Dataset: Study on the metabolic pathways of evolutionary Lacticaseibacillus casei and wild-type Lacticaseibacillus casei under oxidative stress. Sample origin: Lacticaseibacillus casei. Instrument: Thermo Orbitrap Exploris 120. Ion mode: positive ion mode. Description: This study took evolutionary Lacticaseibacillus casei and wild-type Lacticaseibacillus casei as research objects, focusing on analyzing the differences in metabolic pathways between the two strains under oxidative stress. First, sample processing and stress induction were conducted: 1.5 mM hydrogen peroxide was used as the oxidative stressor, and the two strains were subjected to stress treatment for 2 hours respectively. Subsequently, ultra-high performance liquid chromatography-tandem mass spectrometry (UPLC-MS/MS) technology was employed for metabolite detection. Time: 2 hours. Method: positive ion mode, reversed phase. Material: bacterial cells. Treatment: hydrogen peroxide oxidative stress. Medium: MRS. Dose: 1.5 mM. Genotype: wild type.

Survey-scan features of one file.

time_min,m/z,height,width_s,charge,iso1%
3.03,649.8198,3.2e6,3,2,67
3.03,811.3962,2.9e6,2,-,-
3.03,906.4321,2.3e6,2,1,42
3.03,315.6947,2.2e6,2,-,-
3.03,868.4131,2.1e6,2,-,-
3.03,686.8342,2.0e6,2,-,-
3.04,603.2814,1.2e7,3,1,27
3.04,324.1628,3.4e6,2,-,-
3.04,938.4220,3.4e6,2,1,52
3.04,776.8657,2.7e6,5,-,-
3.04,570.2895,2.4e6,3,-,-
3.04,102.0914,1.3e7,2,-,-
3.04,478.2509,6.0e6,2,2,44
3.04,448.2025,5.8e6,3,2,42
3.04,233.1445,4.9e6,3,2,28
3.04,302.2076,4.3e6,3,-,-
3.04,294.1464,2.8e6,2,2,44
3.04,205.0972,2.7e6,3,-,-
3.04,756.8467,2.5e6,2,2,100
3.04,539.7432,2.4e6,3,2,63
3.04,357.1956,2.4e6,2,-,-
3.04,867.4094,2.3e6,2,2,73
3.04,568.9407,2.2e6,3,3,110
3.04,593.7794,2.1e6,2,2,65
3.04,389.2032,2.0e6,11,-,-
3.04,895.3972,2.0e6,2,1,57
3.04,721.3435,2.0e6,3,2,71
3.05,285.1347,1.4e7,2,1,19
3.05,304.1769,1.4e7,2,1,14
3.05,783.4366,7.8e6,2,1,34
3.05,650.2882,6.4e6,3,1,26
3.05,304.1505,5.9e6,2,-,-
3.05,669.3210,4.3e6,3,1,31
3.05,655.3238,4.2e6,2,2,72
3.05,420.7326,4.0e6,3,2,70
3.05,456.2815,3.9e6,3,-,-
3.05,435.2274,3.5e6,3,2,67
3.05,473.2267,2.9e6,2,-,-
3.05,617.2785,2.8e6,2,2,53
3.05,425.2091,2.7e6,2,-,-
3.05,668.9846,2.1e6,2,-,-
3.05,618.7788,8.4e6,2,2,60
3.05,911.3893,7.8e6,2,2,79
3.05,317.6816,6.5e6,2,2,47
3.05,242.1863,6.0e6,2,-,-
3.05,587.2836,4.8e6,3,-,-
3.05,759.3689,4.0e6,2,3,85
3.05,631.3192,4.0e6,2,2,66
3.05,277.1183,3.0e6,2,-,-
3.05,508.2575,3.0e6,3,2,57
3.05,723.8540,2.3e6,2,2,75
3.05,359.2293,2.3e6,2,-,-
3.05,606.2974,2.2e6,2,2,46
3.05,753.8452,6.3e6,3,2,63
3.05,222.6263,6.3e6,3,2,22
3.05,424.1716,4.5e6,2,-,-
3.05,853.4544,3.9e6,2,1,46
3.05,204.1363,2.4e6,2,-,-
3.05,612.8084,2.1e6,2,-,-
3.05,318.1297,2.0e6,3,-,-
3.06,338.1769,6.7e6,3,2,43
3.06,466.7328,5.2e6,2,2,47
3.06,387.2243,3.9e6,3,-,-
3.06,439.2251,3.5e6,2,2,46
3.06,511.2329,3.4e6,2,2,61
3.06,300.1793,2.7e6,2,-,-
3.06,657.3294,2.2e6,2,-,-
3.06,343.1977,1.2e7,3,1,19
3.06,383.7198,9.6e6,2,2,46
3.06,633.3165,7.2e6,2,2,67
3.06,565.7518,5.2e6,2,2,62
3.06,215.1391,5.2e6,2,-,-
3.06,533.2511,4.6e6,2,2,49
3.06,584.7843,4.3e6,2,2,55
3.06,788.3749,4.2e6,3,2,94
3.06,575.2634,4.0e6,3,2,40
3.06,378.7038,3.9e6,2,2,48
3.06,767.3692,3.5e6,3,2,86
3.06,530.2943,3.1e6,2,-,-
3.06,360.6876,3.0e6,2,2,44
3.06,499.2339,2.9e6,2,-,-
3.06,505.2330,2.6e6,2,2,55
3.06,587.7821,2.4e6,3,-,-
3.06,192.1383,2.3e6,10,-,-
3.06,260.1776,2.1e6,1,-,-
3.06,703.8504,2.1e6,3,2,84
3.06,596.3059,2.1e6,6,-,-
3.06,666.8365,1.9e6,6,-,-
3.07,695.3436,1.1e7,3,2,97
3.07,832.4018,4.2e6,3,2,94
3.07,598.3208,4.0e6,2,1,33
3.07,157.0972,3.8e6,2,-,-
3.07,435.2418,3.2e6,2,2,52
3.07,462.7199,2.6e6,3,-,-
3.07,757.3422,2.5e6,3,3,77
3.07,214.6288,7.7e6,2,2,19
3.07,432.6963,6.1e6,4,2,49
3.07,468.2329,2.8e6,3,2,73
3.07,496.7440,2.7e6,2,-,-
3.07,330.2026,2.1e6,2,-,-
